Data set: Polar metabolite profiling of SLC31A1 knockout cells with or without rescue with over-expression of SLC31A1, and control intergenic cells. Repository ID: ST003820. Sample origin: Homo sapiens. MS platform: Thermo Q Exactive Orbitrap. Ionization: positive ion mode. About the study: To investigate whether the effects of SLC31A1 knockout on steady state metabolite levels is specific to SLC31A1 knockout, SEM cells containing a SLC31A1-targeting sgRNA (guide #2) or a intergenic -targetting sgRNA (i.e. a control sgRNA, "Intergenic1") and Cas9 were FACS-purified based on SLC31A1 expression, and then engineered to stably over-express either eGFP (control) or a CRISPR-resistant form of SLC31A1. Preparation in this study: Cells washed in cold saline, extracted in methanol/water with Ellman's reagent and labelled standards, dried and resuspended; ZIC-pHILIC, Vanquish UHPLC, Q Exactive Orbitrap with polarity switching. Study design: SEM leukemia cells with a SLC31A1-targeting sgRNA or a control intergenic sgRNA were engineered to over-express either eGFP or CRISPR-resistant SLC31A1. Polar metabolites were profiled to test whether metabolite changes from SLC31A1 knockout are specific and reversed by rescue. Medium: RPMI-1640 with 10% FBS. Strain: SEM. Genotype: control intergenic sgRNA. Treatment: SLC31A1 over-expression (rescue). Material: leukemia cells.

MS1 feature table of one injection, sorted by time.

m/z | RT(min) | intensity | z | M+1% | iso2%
193.097 | 9.03 | 3.3e5 | - | - | -
122.084 | 9.03 | 3.1e5 | - | - | -
217.129 | 9.05 | 7.2e5 | - | - | -
218.113 | 9.05 | 6.1e5 | - | - | -
309.129 | 9.05 | 4.3e5 | - | - | -
173.128 | 9.05 | 2.9e5 | - | - | -
143.154 | 9.08 | 7.2e5 | - | - | -
238.092 | 9.08 | 5.1e5 | - | - | -
126.066 | 9.08 | 5.1e5 | - | - | -
238.082 | 9.08 | 3.7e5 | - | - | -
146.081 | 9.08 | 3.4e5 | - | - | -
152.047 | 9.11 | 8.0e5 | - | - | -
226.180 | 9.11 | 5.2e5 | - | - | -
211.019 | 9.11 | 5.2e5 | - | - | -
162.076 | 9.11 | 4.5e5 | - | - | -
284.197 | 9.11 | 4.1e5 | - | - | -
155.107 | 9.11 | 3.9e5 | - | - | -
194.102 | 9.11 | 3.6e5 | - | - | -
226.083 | 9.11 | 3.0e5 | - | - | -
224.076 | 9.11 | 2.6e5 | - | - | -
431.385 | 9.11 | 2.5e5 | - | - | -
205.082 | 9.11 | 2.4e5 | - | - | -
122.071 | 9.13 | 3.1e6 | - | - | -
188.103 | 9.13 | 1.4e6 | - | - | -
141.999 | 9.13 | 1.1e6 | - | - | -
116.064 | 9.13 | 8.6e5 | - | - | -
377.203 | 9.13 | 8.0e5 | - | - | -
108.056 | 9.13 | 7.6e5 | - | - | -
329.145 | 9.13 | 7.3e5 | - | - | -
184.108 | 9.13 | 6.1e5 | - | - | -
246.181 | 9.13 | 4.8e5 | - | - | -
157.097 | 9.13 | 4.7e5 | - | - | -
189.123 | 9.13 | 4.3e5 | - | - | -
228.098 | 9.13 | 4.0e5 | - | - | -
237.108 | 9.13 | 3.5e5 | - | - | -
109.101 | 9.13 | 3.3e5 | - | - | -
278.124 | 9.13 | 3.3e5 | - | - | -
275.087 | 9.13 | 3.2e5 | - | - | -
345.077 | 9.16 | 8.0e5 | - | - | -
119.045 | 9.16 | 6.8e5 | - | - | -
197.092 | 9.16 | 5.8e5 | - | - | -
213.087 | 9.16 | 4.0e5 | - | - | -
128.107 | 9.16 | 3.4e5 | - | - | -
123.988 | 9.16 | 3.2e5 | - | - | -
214.119 | 9.16 | 3.0e5 | - | - | -
118.066 | 9.16 | 2.4e5 | - | - | -
323.095 | 9.19 | 3.3e6 | - | - | -
248.035 | 9.19 | 2.4e6 | - | - | -
147.095 | 9.19 | 9.0e5 | - | - | -
502.137 | 9.19 | 2.9e5 | - | - | -
241.082 | 9.19 | 2.6e5 | - | - | -
193.133 | 9.19 | 2.4e5 | - | - | -
123.040 | 9.21 | 1.8e6 | - | - | -
339.108 | 9.21 | 1.7e6 | - | - | -
304.162 | 9.21 | 5.1e5 | - | - | -
153.066 | 9.21 | 4.9e5 | - | - | -
286.151 | 9.21 | 3.1e5 | - | - | -
194.052 | 9.21 | 2.9e5 | - | - | -
426.048 | 9.21 | 2.8e5 | - | - | -
171.055 | 9.21 | 2.5e5 | - | - | -
147.069 | 9.24 | 2.1e6 | - | - | -
72.081 | 9.24 | 2.0e6 | - | - | -
130.044 | 9.24 | 1.9e6 | - | - | -
229.118 | 9.24 | 1.2e6 | - | - | -
130.089 | 9.24 | 8.1e5 | - | - | -
192.039 | 9.24 | 7.8e5 | - | - | -
147.068 | 9.24 | 7.1e5 | - | - | -
147.122 | 9.24 | 6.1e5 | - | - | -
361.051 | 9.24 | 4.1e5 | - | - | -
374.131 | 9.24 | 3.4e5 | - | - | -
517.122 | 9.24 | 2.9e5 | - | - | -
316.127 | 9.27 | 8.3e5 | - | - | -
191.040 | 9.27 | 6.8e5 | - | - | -
130.058 | 9.27 | 5.7e5 | - | - | -
130.062 | 9.27 | 4.8e5 | - | - | -
147.090 | 9.27 | 4.5e5 | - | - | -
152.032 | 9.27 | 4.4e5 | - | - | -
195.038 | 9.27 | 3.0e5 | - | - | -
137.034 | 9.27 | 2.9e5 | - | - | -
130.013 | 9.27 | 2.5e5 | - | - | -
203.223 | 9.27 | 2.4e5 | - | - | -
147.125 | 9.29 | 1.0e6 | - | - | -
147.031 | 9.29 | 9.4e5 | - | - | -
110.027 | 9.29 | 8.4e5 | - | - | -
332.562 | 9.29 | 7.2e5 | - | - | -
185.032 | 9.29 | 6.8e5 | - | - | -
686.099 | 9.29 | 5.9e5 | - | - | -
202.180 | 9.29 | 5.6e5 | - | - | -
768.091 | 9.29 | 4.3e5 | - | - | -
124.041 | 9.29 | 3.5e5 | - | - | -
128.082 | 9.29 | 3.0e5 | - | - | -
73.076 | 9.29 | 2.9e5 | - | - | -
107.060 | 9.29 | 2.4e5 | - | - | -
131.047 | 9.32 | 2.0e6 | - | - | -
235.634 | 9.32 | 1.9e6 | 2 | 30 | -
190.118 | 9.32 | 1.0e6 | - | - | -
272.172 | 9.32 | 9.0e5 | - | - | -
151.048 | 9.32 | 7.8e5 | - | - | -
73.790 | 9.32 | 7.2e5 | - | - | -
230.186 | 9.32 | 6.3e5 | - | - | -
73.789 | 9.32 | 5.5e5 | - | - | -
80.049 | 9.32 | 3.8e5 | - | - | -
178.123 | 9.32 | 3.4e5 | - | - | -
324.098 | 9.32 | 3.3e5 | - | - | -
358.165 | 9.32 | 3.1e5 | - | - | -
212.090 | 9.32 | 3.0e5 | - | - | -
154.044 | 9.32 | 2.8e5 | - | - | -
200.165 | 9.32 | 2.7e5 | - | - | -
123.075 | 9.32 | 2.6e5 | - | - | -
243.207 | 9.32 | 2.4e5 | - | - | -
147.081 | 9.35 | 2.9e6 | - | - | -
130.054 | 9.35 | 2.5e6 | - | - | -
147.084 | 9.35 | 1.5e6 | - | - | -
147.029 | 9.35 | 1.2e6 | - | - | -
130.010 | 9.35 | 1.0e6 | - | - | -
470.261 | 9.35 | 8.0e5 | - | - | -
130.059 | 9.35 | 4.9e5 | - | - | -
112.039 | 9.35 | 4.4e5 | - | - | -
168.077 | 9.35 | 4.4e5 | - | - | -
187.225 | 9.35 | 3.5e5 | - | - | -
139.086 | 9.35 | 2.7e5 | - | - | -
690.113 | 9.35 | 2.5e5 | - | - | -
130.056 | 9.37 | 1.3e6 | - | - | -
225.054 | 9.37 | 5.6e5 | - | - | -
542.068 | 9.37 | 5.2e5 | - | - | -
147.088 | 9.37 | 5.1e5 | - | - | -
245.234 | 9.37 | 3.8e5 | - | - | -
108.011 | 9.37 | 3.6e5 | - | - | -
147.122 | 9.40 | 5.4e5 | - | - | -
144.077 | 9.40 | 4.6e5 | - | - | -
773.077 | 9.40 | 3.6e5 | - | - | -
158.118 | 9.40 | 2.7e5 | - | - | -
199.071 | 9.43 | 1.9e6 | 1 | 11 | -
523.048 | 9.43 | 4.3e5 | - | - | -
259.093 | 9.43 | 2.5e5 | - | - | -
167.049 | 9.45 | 1.2e6 | - | - | -
398.033 | 9.45 | 5.2e5 | - | - | -
251.037 | 9.45 | 4.9e5 | - | - | -
148.004 | 9.45 | 4.7e5 | - | - | -
154.061 | 9.45 | 4.4e5 | - | - | -
143.049 | 9.45 | 4.2e5 | - | - | -
243.097 | 9.45 | 3.8e5 | - | - | -
215.114 | 9.45 | 3.7e5 | - | - | -
170.165 | 9.45 | 3.2e5 | - | - | -
230.045 | 9.45 | 2.8e5 | - | - | -
508.105 | 9.45 | 2.6e5 | - | - | -
131.081 | 9.45 | 2.5e5 | - | - | -
95.060 | 9.48 | 3.4e6 | 1 | 6 | -
129.139 | 9.48 | 2.4e6 | - | - | -
88.039 | 9.48 | 9.3e5 | - | - | -
169.986 | 9.48 | 8.6e5 | - | - | -
157.061 | 9.48 | 7.9e5 | - | - | -
389.178 | 9.48 | 6.6e5 | - | - | -
74.024 | 9.48 | 6.3e5 | - | - | -
136.087 | 9.48 | 4.0e5 | - | - | -
329.193 | 9.48 | 3.7e5 | - | - | -
200.103 | 9.48 | 3.3e5 | - | - | -
276.155 | 9.48 | 3.2e5 | - | - | -
420.015 | 9.48 | 3.1e5 | - | - | -
126.027 | 9.48 | 2.7e5 | - | - | -
186.017 | 9.48 | 2.7e5 | - | - | -
155.043 | 9.50 | 3.3e6 | 1 | 4 | -
473.120 | 9.50 | 1.8e6 | 1 | 21 | -
112.087 | 9.50 | 1.7e6 | - | - | -
249.108 | 9.50 | 1.4e6 | 1 | 11 | -
112.112 | 9.50 | 1.1e6 | - | - | -
244.165 | 9.50 | 9.6e5 | - | - | -
89.107 | 9.50 | 8.5e5 | - | - | -
134.058 | 9.50 | 5.1e5 | - | - | -
140.082 | 9.50 | 3.1e5 | - | - | -
304.114 | 9.50 | 3.0e5 | - | - | -
171.017 | 9.50 | 2.5e5 | - | - | -
211.071 | 9.50 | 2.5e5 | - | - | -
134.045 | 9.50 | 2.5e5 | - | - | -
144.982 | 9.53 | 2.6e6 | 1 | 5 | -
132.121 | 9.53 | 1.2e6 | - | - | -
227.148 | 9.53 | 9.8e5 | - | - | -
219.134 | 9.53 | 7.1e5 | - | - | -
153.000 | 9.53 | 4.9e5 | - | - | -
205.118 | 9.53 | 4.4e5 | - | - | -
72.044 | 9.53 | 2.6e5 | - | - | -
190.071 | 9.56 | 2.4e6 | 1 | 8 | -
172.060 | 9.56 | 6.5e5 | - | - | -
177.025 | 9.56 | 5.2e5 | - | - | -
502.066 | 9.56 | 2.9e5 | - | - | -
216.098 | 9.56 | 2.5e5 | - | - | -
106.050 | 9.58 | 2.2e6 | - | - | -
263.087 | 9.58 | 2.0e6 | - | - | -
90.091 | 9.58 | 1.3e6 | - | - | -
212.053 | 9.58 | 1.2e6 | - | - | -
158.165 | 9.58 | 1.2e6 | - | - | -
164.067 | 9.58 | 1.1e6 | - | - | -
233.077 | 9.58 | 7.2e5 | - | - | -
128.071 | 9.58 | 5.4e5 | - | - | -
361.172 | 9.58 | 5.2e5 | - | - | -
118.050 | 9.58 | 3.5e5 | - | - | -
191.066 | 9.58 | 3.5e5 | - | - | -
101.060 | 9.61 | 1.5e6 | - | - | -
227.114 | 9.61 | 1.2e6 | - | - | -
100.076 | 9.61 | 1.1e6 | - | - | -
146.980 | 9.61 | 1.1e6 | - | - | -
267.097 | 9.61 | 4.4e5 | - | - | -
196.108 | 9.61 | 3.4e5 | - | - | -
207.124 | 9.61 | 3.2e5 | - | - | -
188.176 | 9.61 | 3.1e5 | - | - | -
284.197 | 9.61 | 2.9e5 | - | - | -
285.069 | 9.61 | 2.8e5 | - | - | -
177.087 | 9.61 | 2.7e5 | - | - | -
218.186 | 9.61 | 2.5e5 | - | - | -
169.133 | 9.61 | 2.5e5 | - | - | -
419.189 | 9.61 | 2.4e5 | - | - | -
144.982 | 9.64 | 2.6e6 | - | - | -
162.076 | 9.64 | 4.5e5 | - | - | -
203.114 | 9.64 | 4.5e5 | - | - | -
205.082 | 9.64 | 4.0e5 | - | - | -
377.050 | 9.64 | 4.0e5 | - | - | -
115.075 | 9.64 | 3.6e5 | - | - | -
120.044 | 9.64 | 3.2e5 | - | - | -
263.074 | 9.64 | 2.8e5 | - | - | -
96.081 | 9.64 | 2.8e5 | - | - | -
132.115 | 9.64 | 2.4e5 | - | - | -
189.087 | 9.66 | 2.5e6 | 1 | 9 | -
81.045 | 9.66 | 1.1e6 | - | - | -
231.061 | 9.66 | 4.5e5 | - | - | -
202.216 | 9.66 | 3.7e5 | - | - | -
125.038 | 9.66 | 3.4e5 | - | - | -
202.082 | 9.66 | 2.9e5 | - | - | -
99.055 | 9.66 | 2.7e5 | - | - | -
250.093 | 9.69 | 2.4e6 | - | - | -
252.108 | 9.69 | 1.2e6 | - | - | -
229.082 | 9.69 | 1.0e6 | - | - | -
98.071 | 9.69 | 9.4e5 | - | - | -
142.061 | 9.69 | 8.7e5 | - | - | -
425.045 | 9.69 | 7.5e5 | - | - | -
215.066 | 9.69 | 7.3e5 | - | - | -
199.144 | 9.69 | 7.2e5 | - | - | -
118.065 | 9.69 | 7.1e5 | - | - | -
333.177 | 9.69 | 6.0e5 | - | - | -
202.155 | 9.69 | 5.7e5 | - | - | -
391.194 | 9.69 | 5.1e5 | - | - | -
264.090 | 9.69 | 3.0e5 | - | - | -
244.093 | 9.69 | 2.5e5 | - | - | -
274.103 | 9.69 | 2.5e5 | - | - | -
363.187 | 9.72 | 9.0e5 | - | - | -
257.148 | 9.72 | 5.9e5 | - | - | -
250.051 | 9.72 | 3.9e5 | - | - | -
290.269 | 9.72 | 3.5e5 | - | - | -
247.140 | 9.74 | 2.9e6 | - | - | -
538.134 | 9.74 | 1.1e6 | - | - | -
238.045 | 9.74 | 9.5e5 | - | - | -
161.128 | 9.77 | 2.5e6 | - | - | -
184.004 | 9.77 | 1.7e6 | - | - | -
110.057 | 9.77 | 1.4e6 | - | - | -
320.037 | 9.77 | 7.4e5 | - | - | -
71.072 | 9.77 | 3.6e5 | - | - | -
582.211 | 9.80 | 1.5e6 | - | - | -
264.055 | 9.80 | 1.5e6 | - | - | -
198.053 | 9.80 | 1.4e6 | - | - | -
421.111 | 9.80 | 8.1e5 | - | - | -
263.050 | 9.82 | 2.6e6 | - | - | -
184.056 | 9.82 | 2.3e6 | - | - | -
366.025 | 9.82 | 2.1e6 | - | - | -
166.026 | 9.82 | 1.4e6 | - | - | -
71.073 | 9.82 | 1.1e6 | - | - | -
184.345 | 9.82 | 1.0e6 | - | - | -
284.032 | 9.82 | 7.0e5 | - | - | -
168.138 | 9.82 | 6.8e5 | - | - | -
148.067 | 9.85 | 3.2e6 | - | - | -
86.096 | 9.85 | 3.0e6 | - | - | -
367.164 | 9.85 | 2.8e6 | - | - | -
149.067 | 9.85 | 9.0e5 | - | - | -
353.096 | 9.85 | 8.0e5 | - | - | -
149.057 | 9.88 | 1.6e6 | - | - | -
136.064 | 9.88 | 1.4e6 | - | - | -
537.042 | 9.88 | 1.3e6 | - | - | -
131.034 | 9.88 | 1.3e6 | - | - | -
103.058 | 9.88 | 1.2e6 | - | - | -
183.800 | 9.88 | 1.1e6 | - | - | -
91.784 | 9.88 | 8.4e5 | - | - | -
140.011 | 9.90 | 1.2e6 | - | - | -
366.953 | 9.90 | 6.8e5 | - | - | -
91.735 | 9.90 | 5.7e5 | - | - | -
184.092 | 9.93 | 3.1e6 | - | - | -
86.096 | 9.93 | 2.5e6 | - | - | -
148.065 | 9.93 | 1.6e6 | - | - | -
265.079 | 9.93 | 7.9e5 | - | - | -
428.109 | 9.96 | 2.2e6 | - | - | -
220.081 | 10.01 | 3.0e6 | - | - | -
184.096 | 10.01 | 1.7e6 | - | - | -
710.119 | 10.01 | 1.4e6 | - | - | -
244.165 | 10.01 | 6.6e5 | - | - | -
400.148 | 10.01 | 6.6e5 | - | - | -
345.106 | 10.01 | 5.4e5 | - | - | -
176.103 | 10.04 | 2.6e6 | - | - | -
340.028 | 10.04 | 2.3e6 | - | - | -
159.076 | 10.04 | 2.2e6 | - | - | -
405.198 | 10.04 | 6.3e5 | - | - | -
134.045 | 10.06 | 3.1e6 | 1 | 6 | -
543.026 | 10.06 | 7.2e5 | - | - | -
336.140 | 10.06 | 5.0e5 | - | - | -
285.119 | 10.06 | 4.7e5 | - | - | -
95.060 | 10.06 | 4.3e5 | - | - | -
299.100 | 10.06 | 3.1e5 | - | - | -
162.076 | 10.09 | 2.1e6 | - | - | -
139.055 | 10.09 | 1.6e6 | - | - | -
184.005 | 10.09 | 1.3e6 | - | - | -
88.039 | 10.09 | 4.6e5 | - | - | -
102.091 | 10.09 | 4.4e5 | - | - | -
716.157 | 10.09 | 4.3e5 | - | - | -
378.069 | 10.09 | 4.3e5 | - | - | -
475.096 | 10.09 | 3.3e5 | - | - | -
398.083 | 10.09 | 3.0e5 | - | - | -
214.180 | 10.09 | 2.5e5 | - | - | -
120.102 | 10.12 | 2.7e6 | 1 | 6 | -
306.075 | 10.12 | 2.5e6 | 1 | 10 | -
115.075 | 10.12 | 4.3e5 | - | - | -
530.054 | 10.12 | 3.3e5 | - | - | -
258.984 | 10.12 | 2.7e5 | - | - | -
173.021 | 10.14 | 2.3e6 | - | - | -
190.071 | 10.14 | 1.6e6 | - | - | -
216.098 | 10.14 | 1.4e6 | - | - | -
208.082 | 10.14 | 9.2e5 | - | - | -
117.066 | 10.14 | 5.0e5 | - | - | -
258.663 | 10.14 | 3.8e5 | - | - | -
789.619 | 10.14 | 3.7e5 | - | - | -
143.081 | 10.14 | 3.5e5 | - | - | -
788.617 | 10.14 | 3.5e5 | - | - | -
125.107 | 10.14 | 3.1e5 | - | - | -
120.065 | 10.17 | 1.9e6 | - | - | -
491.033 | 10.17 | 8.4e5 | 1 | 26 | -
118.065 | 10.17 | 6.4e5 | - | - | -
89.107 | 10.17 | 5.6e5 | - | - | -
175.071 | 10.17 | 5.2e5 | - | - | -
304.051 | 10.17 | 5.0e5 | - | - | -
448.048 | 10.17 | 4.9e5 | - | - | -
760.585 | 10.17 | 4.5e5 | 1 | 39 | -
261.072 | 10.17 | 4.0e5 | - | - | -
786.601 | 10.17 | 3.0e5 | 1 | 55 | -
291.130 | 10.17 | 2.9e5 | - | - | -
164.055 | 10.20 | 2.9e5 | - | - | -
489.115 | 10.22 | 1.9e6 | 1 | 22 | -
321.054 | 10.22 | 1.8e6 | 1 | 17 | -
228.196 | 10.22 | 1.8e6 | - | - | -
277.151 | 10.22 | 1.4e6 | - | - | -
111.055 | 10.22 | 1.1e6 | - | - | -
271.104 | 10.22 | 1.1e6 | - | - | -
450.019 | 10.22 | 6.8e5 | - | - | -
128.082 | 10.22 | 4.5e5 | - | - | -
450.006 | 10.22 | 4.5e5 | - | - | -
129.066 | 10.22 | 4.2e5 | - | - | -
294.054 | 10.22 | 3.8e5 | - | - | -
172.060 | 10.22 | 3.1e5 | - | - | -
114.055 | 10.22 | 3.0e5 | - | - | -
172.072 | 10.22 | 2.5e5 | - | - | -
489.188 | 10.22 | 2.5e5 | - | - | -
156.077 | 10.25 | 2.8e6 | - | - | -
165.088 | 10.25 | 2.3e6 | - | - | -
259.092 | 10.25 | 2.1e6 | 1 | 13 | -
270.045 | 10.25 | 7.4e5 | - | - | -
757.090 | 10.25 | 6.9e5 | 1 | 25 | -
116.082 | 10.25 | 6.2e5 | - | - | -
118.079 | 10.25 | 4.6e5 | - | - | -
119.090 | 10.25 | 3.7e5 | - | - | -
166.063 | 10.25 | 3.6e5 | - | - | -
280.103 | 10.25 | 3.5e5 | - | - | -
290.269 | 10.25 | 3.2e5 | - | - | -
431.073 | 10.25 | 3.1e5 | - | - | -
273.119 | 10.25 | 3.0e5 | - | - | -
275.135 | 10.25 | 2.9e5 | - | - | -
577.090 | 10.25 | 2.9e5 | - | - | -
199.071 | 10.25 | 2.5e5 | - | - | -
442.037 | 10.25 | 2.5e5 | - | - | -
405.010 | 10.28 | 1.1e6 | - | - | -
422.036 | 10.28 | 1.0e6 | - | - | -
166.078 | 10.28 | 5.5e5 | - | - | -
112.051 | 10.28 | 4.7e5 | - | - | -
625.116 | 10.28 | 4.0e5 | - | - | -
166.077 | 10.28 | 3.5e5 | - | - | -
153.000 | 10.28 | 3.5e5 | - | - | -
332.157 | 10.28 | 3.5e5 | - | - | -
126.055 | 10.28 | 3.4e5 | - | - | -
166.061 | 10.28 | 2.7e5 | - | - | -
120.065 | 10.30 | 3.3e6 | 1 | 5 | -
104.107 | 10.30 | 3.1e6 | 1 | 7 | -
114.066 | 10.30 | 1.2e6 | - | - | -
144.065 | 10.30 | 8.3e5 | - | - | -
212.043 | 10.30 | 5.4e5 | - | - | -
132.077 | 10.30 | 3.9e5 | - | - | -
138.055 | 10.33 | 2.2e6 | - | - | -
205.082 | 10.33 | 2.0e6 | 1 | 9 | -
630.072 | 10.33 | 1.7e6 | 1 | 22 | -
324.059 | 10.33 | 6.6e5 | - | - | -
166.064 | 10.33 | 5.2e5 | - | - | -
167.068 | 10.33 | 2.7e5 | - | - | -
166.081 | 10.33 | 2.4e5 | - | - | -
146.092 | 10.36 | 7.0e5 | - | - | -
167.045 | 10.36 | 4.7e5 | - | - | -
615.155 | 10.36 | 3.8e5 | - | - | -
652.054 | 10.38 | 5.1e5 | - | - | -
204.098 | 10.38 | 4.7e5 | - | - | -
